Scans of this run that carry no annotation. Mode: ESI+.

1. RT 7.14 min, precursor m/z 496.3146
mass = 86.1044; rel = 19
mass = 95.0925; rel = 11
mass = 98.9896; rel = 12
mass = 109.1065; rel = 10
mass = 116.0771; rel = 25
mass = 117.0950; rel = 14
mass = 149.1007; rel = 11
mass = 155.0159; rel = 39
mass = 175.1353; rel = 11
mass = 233.1814; rel = 10
mass = 273.1393; rel = 11
mass = 331.1689; rel = 20
mass = 331.2137; rel = 14
mass = 371.2402; rel = 10
mass = 389.2219; rel = 22
mass = 390.2169; rel = 10
mass = 429.2510; rel = 11
mass = 460.3033; rel = 16
mass = 460.8095; rel = 14
mass = 467.3140; rel = 36
mass = 467.8180; rel = 31
mass = 493.2994; rel = 21
mass = 494.3318; rel = 17
mass = 496.3135; rel = 999

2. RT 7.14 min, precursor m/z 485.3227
mass = 99.0854; rel = 193
mass = 109.1068; rel = 271
mass = 117.0604; rel = 335
mass = 121.1045; rel = 193
mass = 131.0742; rel = 236
mass = 131.0892; rel = 243
mass = 147.1222; rel = 200
mass = 149.1011; rel = 368
mass = 149.1378; rel = 236
mass = 159.1214; rel = 200
mass = 189.1645; rel = 233
mass = 307.1598; rel = 370
mass = 389.2185; rel = 487
mass = 390.2220; rel = 218
mass = 422.8396; rel = 249
mass = 439.2139; rel = 238
mass = 443.3515; rel = 492
mass = 447.2580; rel = 497
mass = 459.3173; rel = 226
mass = 482.3307; rel = 735
mass = 483.3238; rel = 999

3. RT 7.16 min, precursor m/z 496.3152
mass = 87.0502; rel = 11
mass = 98.9891; rel = 22
mass = 116.0758; rel = 28
mass = 117.0971; rel = 13
mass = 119.0900; rel = 11
mass = 121.1069; rel = 12
mass = 155.0144; rel = 51
mass = 161.1422; rel = 13
mass = 175.1369; rel = 15
mass = 203.0988; rel = 9
mass = 331.1693; rel = 11
mass = 389.2537; rel = 13
mass = 429.2882; rel = 10
mass = 447.2513; rel = 20
mass = 447.3004; rel = 10
mass = 460.3039; rel = 18
mass = 460.8015; rel = 12
mass = 467.3124; rel = 51
mass = 467.8122; rel = 19
mass = 493.3141; rel = 15
mass = 494.3387; rel = 16
mass = 496.3146; rel = 999

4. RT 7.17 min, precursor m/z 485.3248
mass = 107.0917; rel = 79
mass = 117.0608; rel = 102
mass = 117.0951; rel = 81
mass = 149.1016; rel = 104
mass = 188.0735; rel = 125
mass = 331.1748; rel = 86
mass = 339.2299; rel = 118
mass = 389.2198; rel = 184
mass = 439.2195; rel = 81
mass = 447.2586; rel = 256
mass = 482.2828; rel = 141
mass = 482.3333; rel = 999
mass = 482.7888; rel = 89
mass = 483.3334; rel = 402

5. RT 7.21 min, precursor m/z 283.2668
mass = 67.0616; rel = 127
mass = 69.0766; rel = 433
mass = 79.0601; rel = 259
mass = 81.0761; rel = 675
mass = 83.0548; rel = 170
mass = 83.0912; rel = 903
mass = 91.0603; rel = 178
mass = 93.0754; rel = 935
mass = 95.0913; rel = 918
mass = 97.0703; rel = 727
mass = 97.1068; rel = 758
mass = 107.0908; rel = 998
mass = 109.1064; rel = 607
mass = 111.0852; rel = 399
mass = 111.1223; rel = 160
mass = 121.1058; rel = 957
mass = 123.1229; rel = 180
mass = 125.1009; rel = 316
mass = 135.1218; rel = 999
mass = 139.1166; rel = 375
mass = 149.1377; rel = 783
mass = 153.1326; rel = 279
mass = 163.1528; rel = 461
mass = 167.1484; rel = 160
mass = 177.1688; rel = 283
mass = 191.1834; rel = 137
mass = 247.2466; rel = 211
mass = 281.2514; rel = 721

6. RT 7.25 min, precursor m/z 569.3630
mass = 99.0854; rel = 5
mass = 103.0447; rel = 6
mass = 117.0965; rel = 24
mass = 131.0755; rel = 20
mass = 157.1283; rel = 9
mass = 165.0952; rel = 15
mass = 175.1368; rel = 13
mass = 233.1785; rel = 6
mass = 303.1466; rel = 7
mass = 331.2138; rel = 6
mass = 361.1881; rel = 13
mass = 419.2278; rel = 17
mass = 429.2848; rel = 7
mass = 477.2675; rel = 7
mass = 533.3518; rel = 45
mass = 533.8556; rel = 29
mass = 534.3416; rel = 8
mass = 535.3051; rel = 10
mass = 540.3586; rel = 23
mass = 540.8618; rel = 15
mass = 567.3648; rel = 5
mass = 569.3621; rel = 999

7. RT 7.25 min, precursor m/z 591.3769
mass = 87.0519; rel = 6
mass = 103.0428; rel = 10
mass = 115.0794; rel = 8
mass = 117.0964; rel = 24
mass = 131.0746; rel = 26
mass = 157.1082; rel = 6
mass = 175.1368; rel = 26
mass = 180.1085; rel = 9
mass = 233.1790; rel = 6
mass = 255.1628; rel = 7
mass = 289.1292; rel = 9
mass = 301.1574; rel = 7
mass = 313.2024; rel = 10
mass = 343.1678; rel = 6
mass = 347.1698; rel = 16
mass = 371.2391; rel = 6
mass = 405.2128; rel = 11
mass = 463.2498; rel = 9
mass = 521.2925; rel = 7
mass = 555.3625; rel = 41
mass = 555.8610; rel = 19
mass = 556.3670; rel = 13
mass = 562.3753; rel = 25
mass = 562.8708; rel = 16
mass = 563.3732; rel = 10
mass = 579.3306; rel = 8
mass = 589.3638; rel = 12
mass = 591.3752; rel = 999

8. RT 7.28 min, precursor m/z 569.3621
mass = 81.0366; rel = 8
mass = 95.0919; rel = 6
mass = 99.0848; rel = 5
mass = 103.0439; rel = 12
mass = 117.0955; rel = 22
mass = 131.0765; rel = 10
mass = 142.9439; rel = 8
mass = 157.1072; rel = 6
mass = 165.0947; rel = 12
mass = 175.1366; rel = 24
mass = 233.1801; rel = 9
mass = 238.1216; rel = 5
mass = 255.1606; rel = 7
mass = 267.1372; rel = 6
mass = 303.1436; rel = 6
mass = 361.1840; rel = 19
mass = 371.2453; rel = 8
mass = 389.2456; rel = 5
mass = 419.2284; rel = 19
mass = 420.2358; rel = 6
mass = 477.2657; rel = 16
mass = 533.3527; rel = 22
mass = 533.8531; rel = 18
mass = 535.3108; rel = 13
mass = 540.3603; rel = 27
mass = 540.8630; rel = 11
mass = 569.3619; rel = 999

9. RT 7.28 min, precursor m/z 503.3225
mass = 131.0755; rel = 62
mass = 147.1208; rel = 9
mass = 165.0924; rel = 16
mass = 174.0946; rel = 18
mass = 175.1387; rel = 15
mass = 194.1096; rel = 9
mass = 201.1031; rel = 13
mass = 230.1198; rel = 22
mass = 259.1416; rel = 14
mass = 273.1759; rel = 9
mass = 371.2401; rel = 9
mass = 438.2920; rel = 9
mass = 467.3108; rel = 435
mass = 467.8131; rel = 226
mass = 468.3156; rel = 99
mass = 468.8115; rel = 16
mass = 487.3103; rel = 10
mass = 500.3454; rel = 13
mass = 500.3778; rel = 22
mass = 501.3470; rel = 33
mass = 503.3219; rel = 999

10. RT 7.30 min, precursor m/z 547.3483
mass = 87.0479; rel = 8
mass = 99.0875; rel = 7
mass = 103.0462; rel = 7
mass = 117.0958; rel = 19
mass = 131.0771; rel = 6
mass = 175.1368; rel = 10
mass = 233.1805; rel = 6
mass = 255.1605; rel = 5
mass = 313.2006; rel = 6
mass = 317.1620; rel = 11
mass = 331.2109; rel = 7
mass = 345.2442; rel = 5
mass = 375.1991; rel = 19
mass = 389.2564; rel = 7
mass = 433.2439; rel = 22
mass = 491.2804; rel = 12
mass = 505.3268; rel = 6
mass = 511.3399; rel = 22
mass = 511.8412; rel = 13
mass = 512.3446; rel = 7
mass = 518.3452; rel = 18
mass = 518.8434; rel = 10
mass = 519.3447; rel = 6
mass = 523.3307; rel = 6
mass = 545.3864; rel = 11
mass = 547.3481; rel = 999

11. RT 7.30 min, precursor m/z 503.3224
mass = 103.0789; rel = 14
mass = 109.1064; rel = 16
mass = 117.0953; rel = 27
mass = 121.1068; rel = 15
mass = 122.0322; rel = 17
mass = 131.0747; rel = 65
mass = 135.1217; rel = 13
mass = 157.1102; rel = 13
mass = 181.0863; rel = 13
mass = 201.1012; rel = 14
mass = 230.1200; rel = 24
mass = 288.1638; rel = 16
mass = 385.2273; rel = 18
mass = 467.2319; rel = 13
mass = 467.3120; rel = 413
mass = 467.8125; rel = 233
mass = 468.3118; rel = 64
mass = 500.3790; rel = 21
mass = 501.2574; rel = 15
mass = 501.3557; rel = 221
mass = 503.3223; rel = 999

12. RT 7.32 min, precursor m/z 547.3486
mass = 103.0442; rel = 19
mass = 117.0931; rel = 12
mass = 131.0747; rel = 9
mass = 161.0840; rel = 9
mass = 175.1360; rel = 18
mass = 184.0800; rel = 10
mass = 245.1237; rel = 8
mass = 317.1623; rel = 11
mass = 331.2077; rel = 8
mass = 375.1994; rel = 26
mass = 433.2443; rel = 21
mass = 491.2696; rel = 12
mass = 505.3227; rel = 18
mass = 511.3343; rel = 22
mass = 511.8305; rel = 9
mass = 512.3455; rel = 8
mass = 518.3384; rel = 12
mass = 518.8475; rel = 12
mass = 545.3629; rel = 27
mass = 547.3484; rel = 999

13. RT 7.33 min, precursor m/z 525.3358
mass = 95.0911; rel = 7
mass = 104.1134; rel = 27
mass = 117.0961; rel = 24
mass = 131.0751; rel = 10
mass = 155.0149; rel = 10
mass = 157.1272; rel = 10
mass = 175.1413; rel = 8
mass = 184.0792; rel = 55
mass = 255.1626; rel = 12
mass = 313.2001; rel = 12
mass = 331.1711; rel = 12
mass = 341.3070; rel = 24
mass = 355.2150; rel = 7
mass = 389.2237; rel = 23
mass = 447.2590; rel = 18
mass = 489.3235; rel = 23
mass = 489.8232; rel = 11
mass = 496.3314; rel = 57
mass = 496.8355; rel = 16
mass = 497.3402; rel = 9
mass = 505.3000; rel = 13
mass = 525.3348; rel = 999

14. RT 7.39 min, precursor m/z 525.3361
mass = 87.0498; rel = 10
mass = 104.1113; rel = 12
mass = 117.0589; rel = 17
mass = 117.0954; rel = 33
mass = 159.1064; rel = 17
mass = 184.0776; rel = 43
mass = 341.3080; rel = 36
mass = 371.2442; rel = 11
mass = 389.2217; rel = 15
mass = 447.2626; rel = 15
mass = 489.8335; rel = 11
mass = 496.3335; rel = 66
mass = 496.8362; rel = 49
mass = 497.3325; rel = 16
mass = 505.2928; rel = 19
mass = 525.3348; rel = 999

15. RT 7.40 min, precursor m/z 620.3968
mass = 103.0415; rel = 13
mass = 103.0801; rel = 12
mass = 117.0960; rel = 24
mass = 131.0744; rel = 46
mass = 151.1140; rel = 9
mass = 175.1382; rel = 19
mass = 233.1779; rel = 12
mass = 321.2434; rel = 104
mass = 322.2454; rel = 21
mass = 347.1762; rel = 9
mass = 353.2011; rel = 27
mass = 371.2120; rel = 12
mass = 540.0073; rel = 11
mass = 584.3821; rel = 113
mass = 584.8854; rel = 72
mass = 585.3831; rel = 33
mass = 585.8939; rel = 9
mass = 591.4002; rel = 8
mass = 591.8903; rel = 9
mass = 603.3981; rel = 12
mass = 617.3510; rel = 8
mass = 617.3931; rel = 18
mass = 618.3913; rel = 7
mass = 618.4368; rel = 9
mass = 620.3954; rel = 999

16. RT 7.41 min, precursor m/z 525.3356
mass = 104.1126; rel = 20
mass = 117.0948; rel = 30
mass = 131.0749; rel = 20
mass = 155.0121; rel = 20
mass = 159.1079; rel = 19
mass = 184.0782; rel = 71
mass = 389.2481; rel = 22
mass = 447.2603; rel = 28
mass = 483.3864; rel = 49
mass = 496.3355; rel = 68
mass = 496.8381; rel = 21
mass = 505.3007; rel = 29
mass = 525.3336; rel = 999

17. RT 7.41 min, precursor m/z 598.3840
mass = 87.0493; rel = 7
mass = 103.0434; rel = 13
mass = 103.0809; rel = 14
mass = 117.0959; rel = 28
mass = 131.0769; rel = 50
mass = 132.0760; rel = 7
mass = 175.1339; rel = 10
mass = 189.1212; rel = 10
mass = 233.1777; rel = 10
mass = 253.2256; rel = 7
mass = 259.1440; rel = 10
mass = 261.2223; rel = 8
mass = 279.2386; rel = 18
mass = 299.2609; rel = 20
mass = 313.2020; rel = 8
mass = 327.1811; rel = 8
mass = 361.1877; rel = 8
mass = 487.3240; rel = 7
mass = 562.2912; rel = 7
mass = 562.3706; rel = 91
mass = 562.8758; rel = 76
mass = 563.3777; rel = 22
mass = 569.3692; rel = 9
mass = 569.8788; rel = 18
mass = 593.3618; rel = 8
mass = 596.3729; rel = 8
mass = 598.3821; rel = 999

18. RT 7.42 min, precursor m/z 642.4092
mass = 99.0869; rel = 8
mass = 103.0459; rel = 15
mass = 117.0963; rel = 35
mass = 131.0767; rel = 24
mass = 157.1063; rel = 7
mass = 157.1268; rel = 8
mass = 165.0992; rel = 9
mass = 175.1374; rel = 33
mass = 233.1781; rel = 13
mass = 275.1145; rel = 8
mass = 313.2022; rel = 13
mass = 333.1532; rel = 7
mass = 343.2287; rel = 26
mass = 344.2327; rel = 8
mass = 346.2696; rel = 15
mass = 371.2385; rel = 11
mass = 391.1960; rel = 14
mass = 469.3717; rel = 8
mass = 606.3988; rel = 50
mass = 606.9048; rel = 32
mass = 607.4014; rel = 12
mass = 609.3860; rel = 7
mass = 613.4020; rel = 11
mass = 613.9064; rel = 20
mass = 623.3680; rel = 18
mass = 640.3576; rel = 7
mass = 642.4093; rel = 999

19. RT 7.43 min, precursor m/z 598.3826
mass = 87.0499; rel = 12
mass = 95.0919; rel = 8
mass = 103.0434; rel = 6
mass = 103.0795; rel = 8
mass = 108.0921; rel = 7
mass = 115.0817; rel = 6
mass = 117.0968; rel = 34
mass = 131.0743; rel = 26
mass = 141.1308; rel = 5
mass = 147.0708; rel = 5
mass = 175.1384; rel = 18
mass = 233.1802; rel = 9
mass = 234.1860; rel = 7
mass = 299.2645; rel = 15
mass = 389.2511; rel = 8
mass = 419.2261; rel = 8
mass = 462.2666; rel = 10
mass = 477.2654; rel = 8
mass = 487.3281; rel = 6
mass = 535.3096; rel = 9
mass = 562.3719; rel = 56
mass = 562.8737; rel = 46
mass = 563.3724; rel = 19
mass = 569.3830; rel = 19
mass = 569.8779; rel = 16
mass = 570.3811; rel = 7
mass = 593.3495; rel = 9
mass = 598.3814; rel = 999

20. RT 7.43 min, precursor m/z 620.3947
mass = 87.0487; rel = 6
mass = 103.0436; rel = 9
mass = 115.0799; rel = 7
mass = 117.0959; rel = 41
mass = 131.0730; rel = 20
mass = 175.1369; rel = 22
mass = 186.1248; rel = 6
mass = 233.1717; rel = 8
mass = 313.2010; rel = 9
mass = 321.2433; rel = 30
mass = 347.1635; rel = 10
mass = 353.2018; rel = 6
mass = 371.2314; rel = 8
mass = 389.2650; rel = 6
mass = 405.2101; rel = 16
mass = 487.3286; rel = 8
mass = 521.3004; rel = 8
mass = 555.3660; rel = 7
mass = 558.0219; rel = 6
mass = 584.3801; rel = 33
mass = 584.8849; rel = 40
mass = 585.3933; rel = 8
mass = 585.8928; rel = 9
mass = 591.3952; rel = 22
mass = 591.8925; rel = 24
mass = 592.3936; rel = 6
mass = 617.4428; rel = 6
mass = 620.3947; rel = 999

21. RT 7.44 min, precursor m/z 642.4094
mass = 81.0373; rel = 8
mass = 99.0850; rel = 12
mass = 117.0964; rel = 28
mass = 131.0752; rel = 26
mass = 133.0927; rel = 11
mass = 157.1206; rel = 8
mass = 158.0766; rel = 8
mass = 175.1369; rel = 28
mass = 177.1181; rel = 8
mass = 233.1778; rel = 10
mass = 235.1217; rel = 8
mass = 313.1989; rel = 11
mass = 333.1545; rel = 9
mass = 343.2249; rel = 12
mass = 391.1937; rel = 15
mass = 447.2848; rel = 7
mass = 449.2369; rel = 14
mass = 469.3645; rel = 7
mass = 507.2772; rel = 8
mass = 606.3979; rel = 29
mass = 606.9025; rel = 16
mass = 607.3969; rel = 24
mass = 613.4028; rel = 18
mass = 613.9042; rel = 14
mass = 623.3616; rel = 17
mass = 639.3745; rel = 8
mass = 640.3557; rel = 7
mass = 642.4074; rel = 999

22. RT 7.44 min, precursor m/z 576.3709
mass = 103.0432; rel = 10
mass = 108.0895; rel = 10
mass = 117.0967; rel = 30
mass = 131.0752; rel = 22
mass = 137.1097; rel = 7
mass = 173.1334; rel = 7
mass = 175.1373; rel = 38
mass = 176.1414; rel = 7
mass = 233.1751; rel = 9
mass = 291.2198; rel = 6
mass = 317.1561; rel = 9
mass = 375.1919; rel = 9
mass = 433.2492; rel = 9
mass = 540.3167; rel = 11
mass = 540.3597; rel = 69
mass = 540.8574; rel = 46
mass = 541.3605; rel = 16
mass = 547.3629; rel = 23
mass = 547.8668; rel = 16
mass = 573.3687; rel = 9
mass = 574.3709; rel = 9
mass = 576.3676; rel = 999

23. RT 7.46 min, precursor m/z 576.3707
mass = 99.0868; rel = 10
mass = 103.0437; rel = 14
mass = 103.0807; rel = 5
mass = 108.0940; rel = 6
mass = 117.0975; rel = 38
mass = 131.0742; rel = 12
mass = 157.1287; rel = 7
mass = 175.1389; rel = 24
mass = 186.1269; rel = 5
mass = 233.1783; rel = 9
mass = 255.1640; rel = 11
mass = 313.1989; rel = 8
mass = 317.1621; rel = 5
mass = 375.2003; rel = 20
mass = 429.2939; rel = 5
mass = 433.2386; rel = 7
mass = 447.2983; rel = 6
mass = 491.2759; rel = 10
mass = 540.3549; rel = 33
mass = 540.8599; rel = 26
mass = 541.3655; rel = 11
mass = 547.3654; rel = 16
mass = 547.8688; rel = 10
mass = 548.3713; rel = 9
mass = 549.3214; rel = 12
mass = 573.3569; rel = 8
mass = 576.3695; rel = 999

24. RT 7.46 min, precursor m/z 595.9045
mass = 87.0480; rel = 170
mass = 103.0438; rel = 339
mass = 115.0797; rel = 235
mass = 117.0964; rel = 999
mass = 131.0778; rel = 316
mass = 136.0506; rel = 132
mass = 147.0687; rel = 147
mass = 157.1129; rel = 169
mass = 157.1261; rel = 193
mass = 175.1372; rel = 722
mass = 176.1421; rel = 124
mass = 233.1755; rel = 339
mass = 255.1625; rel = 123
mass = 291.2218; rel = 132
mass = 313.2039; rel = 265
mass = 361.1903; rel = 368
mass = 389.2572; rel = 226
mass = 419.2275; rel = 328
mass = 477.2670; rel = 324
mass = 535.3094; rel = 206
mass = 562.3706; rel = 400
mass = 562.8751; rel = 209
mass = 563.3852; rel = 129
mass = 569.3784; rel = 347
mass = 569.8773; rel = 211
mass = 592.3901; rel = 135
mass = 593.3516; rel = 362
mass = 594.3524; rel = 168

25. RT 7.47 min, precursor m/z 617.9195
mass = 87.0497; rel = 294
mass = 99.0860; rel = 340
mass = 103.0449; rel = 225
mass = 117.0961; rel = 999
mass = 131.0739; rel = 445
mass = 148.0088; rel = 127
mass = 157.1083; rel = 136
mass = 157.1271; rel = 215
mass = 175.1378; rel = 644
mass = 191.0958; rel = 154
mass = 233.1782; rel = 203
mass = 273.1702; rel = 144
mass = 313.1989; rel = 161
mass = 321.2442; rel = 315
mass = 347.1734; rel = 225
mass = 405.2109; rel = 355
mass = 463.2585; rel = 253
mass = 521.2930; rel = 212
mass = 557.3719; rel = 147
mass = 579.3360; rel = 239
mass = 584.3860; rel = 423
mass = 584.8889; rel = 150
mass = 591.3981; rel = 458
mass = 591.8915; rel = 307
mass = 614.4093; rel = 627
mass = 614.9155; rel = 317
mass = 615.4239; rel = 196
mass = 616.3409; rel = 355

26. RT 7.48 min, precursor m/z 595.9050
mass = 81.0391; rel = 185
mass = 99.0863; rel = 143
mass = 103.0446; rel = 321
mass = 108.0907; rel = 258
mass = 115.0791; rel = 224
mass = 117.0964; rel = 999
mass = 131.0748; rel = 281
mass = 147.0683; rel = 143
mass = 157.1080; rel = 142
mass = 157.1255; rel = 146
mass = 175.1381; rel = 400
mass = 233.1767; rel = 375
mass = 255.1589; rel = 161
mass = 303.1413; rel = 199
mass = 313.2037; rel = 266
mass = 331.2131; rel = 174
mass = 361.1869; rel = 321
mass = 419.2275; rel = 505
mass = 462.2666; rel = 147
mass = 477.2672; rel = 348
mass = 535.3094; rel = 373
mass = 562.3676; rel = 331
mass = 562.8779; rel = 222
mass = 569.3754; rel = 723
mass = 569.8804; rel = 298
mass = 570.3870; rel = 230
mass = 593.3410; rel = 242
mass = 594.3549; rel = 202

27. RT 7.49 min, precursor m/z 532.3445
mass = 103.0803; rel = 17
mass = 117.0963; rel = 23
mass = 131.0753; rel = 63
mass = 133.1090; rel = 13
mass = 175.1372; rel = 12
mass = 201.1008; rel = 26
mass = 223.1322; rel = 16
mass = 230.1217; rel = 27
mass = 259.1424; rel = 16
mass = 327.1816; rel = 14
mass = 389.2544; rel = 17
mass = 447.3034; rel = 23
mass = 461.2684; rel = 15
mass = 496.3323; rel = 439
mass = 496.8354; rel = 271
mass = 497.3348; rel = 112
mass = 505.3321; rel = 26
mass = 519.3212; rel = 16
mass = 529.3587; rel = 23
mass = 530.3523; rel = 21
mass = 532.3436; rel = 999

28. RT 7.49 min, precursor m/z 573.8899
mass = 81.0394; rel = 223
mass = 95.0916; rel = 266
mass = 103.0445; rel = 440
mass = 108.0909; rel = 280
mass = 117.0955; rel = 999
mass = 119.0961; rel = 198
mass = 131.0753; rel = 597
mass = 157.1247; rel = 275
mass = 175.1363; rel = 805
mass = 233.1801; rel = 397
mass = 276.0692; rel = 620
mass = 277.0685; rel = 199
mass = 313.2022; rel = 415
mass = 317.1600; rel = 359
mass = 331.2124; rel = 309
mass = 375.2065; rel = 422
mass = 433.2445; rel = 490
mass = 447.2928; rel = 217
mass = 491.2827; rel = 514
mass = 505.3398; rel = 199
mass = 540.3604; rel = 678
mass = 540.8548; rel = 446
mass = 547.3649; rel = 694
mass = 547.8662; rel = 532
mass = 548.3723; rel = 270
mass = 549.3278; rel = 340
mass = 571.3562; rel = 203
mass = 572.3358; rel = 372

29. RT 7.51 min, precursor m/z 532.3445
mass = 117.0946; rel = 26
mass = 131.0738; rel = 105
mass = 175.1360; rel = 15
mass = 201.1037; rel = 16
mass = 230.1161; rel = 18
mass = 331.2160; rel = 19
mass = 389.2552; rel = 17
mass = 403.2312; rel = 18
mass = 447.2940; rel = 16
mass = 496.3328; rel = 441
mass = 496.8357; rel = 255
mass = 497.3367; rel = 90
mass = 497.8352; rel = 15
mass = 529.3475; rel = 16
mass = 530.3588; rel = 17
mass = 532.3446; rel = 999

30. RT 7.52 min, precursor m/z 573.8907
mass = 87.0508; rel = 311
mass = 103.0434; rel = 346
mass = 117.0970; rel = 999
mass = 119.0907; rel = 147
mass = 131.0749; rel = 234
mass = 142.9428; rel = 154
mass = 161.0843; rel = 232
mass = 175.1356; rel = 424
mass = 186.1273; rel = 187
mass = 214.0842; rel = 155
mass = 233.1777; rel = 267
mass = 276.0681; rel = 508
mass = 277.2179; rel = 175
mass = 313.2028; rel = 239
mass = 317.1575; rel = 208
mass = 331.2151; rel = 183
mass = 357.1953; rel = 164
mass = 375.2007; rel = 541
mass = 389.2600; rel = 218
mass = 433.2480; rel = 611
mass = 447.2987; rel = 176
mass = 491.2846; rel = 458
mass = 540.3557; rel = 382
mass = 547.3652; rel = 683
mass = 547.8807; rel = 390
mass = 549.3261; rel = 524
mass = 570.8840; rel = 154
mass = 572.3264; rel = 248

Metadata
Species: Mus musculus
Mass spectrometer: impact
Study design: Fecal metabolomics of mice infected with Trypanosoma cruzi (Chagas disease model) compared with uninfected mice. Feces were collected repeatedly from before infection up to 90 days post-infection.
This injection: material: feces; infection phase: post; health: Chagas disease (infected); treatment: Trypanosoma cruzi infection (CL+Luc); method: LC-MS C18 positive ESI, maXis Impact; extract: 50% methanol; time: day 7 post-infection; latitude and longitude as deposited: 32.84 N, 117.26 W
Tags: Chagas, fecal, Trypanosoma cruzi
Accession: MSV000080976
